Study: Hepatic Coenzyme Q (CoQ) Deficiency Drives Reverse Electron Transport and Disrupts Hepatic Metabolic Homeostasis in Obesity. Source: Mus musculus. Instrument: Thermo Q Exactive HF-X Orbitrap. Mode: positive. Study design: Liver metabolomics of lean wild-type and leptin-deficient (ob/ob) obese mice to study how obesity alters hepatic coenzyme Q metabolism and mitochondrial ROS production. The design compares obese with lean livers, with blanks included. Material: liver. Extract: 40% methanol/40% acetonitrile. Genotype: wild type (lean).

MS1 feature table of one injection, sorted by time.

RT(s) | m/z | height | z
248 | 189.010 | 2.8e4 | -
249 | 226.144 | 1.1e5 | -
249 | 133.960 | 1.0e5 | -
249 | 265.887 | 5.2e4 | -
249 | 267.885 | 4.8e4 | -
249 | 220.895 | 3.0e4 | -
251 | 237.911 | 1.8e5 | -
251 | 210.899 | 1.0e5 | -
251 | 147.977 | 3.8e4 | -
251 | 222.893 | 3.1e4 | -
251 | 374.858 | 2.7e4 | -
251 | 273.167 | 2.3e4 | -
252 | 189.053 | 6.7e4 | -
252 | 334.865 | 2.3e4 | -
252 | 140.038 | 2.2e4 | -
253 | 324.846 | 8.9e4 | -
253 | 171.077 | 8.7e4 | -
253 | 240.121 | 7.1e4 | -
253 | 180.100 | 2.7e4 | -
255 | 350.896 | 2.8e4 | -
255 | 274.025 | 2.6e4 | -
255 | 260.053 | 2.4e4 | -
255 | 144.063 | 2.3e4 | -
255 | 281.090 | 2.0e4 | -
255 | 302.206 | 1.9e4 | -
256 | 244.079 | 1.5e5 | -
256 | 393.297 | 6.0e4 | 1
256 | 165.139 | 5.3e4 | -
256 | 202.180 | 5.0e4 | -
256 | 194.079 | 4.0e4 | -
256 | 85.029 | 3.9e4 | -
256 | 168.063 | 3.5e4 | -
256 | 348.238 | 3.2e4 | -
256 | 159.065 | 3.1e4 | -
256 | 219.136 | 2.2e4 | -
256 | 196.181 | 2.1e4 | -
256 | 250.892 | 1.9e4 | -
257 | 234.918 | 1.9e5 | -
257 | 228.098 | 1.3e5 | -
257 | 168.946 | 1.1e5 | -
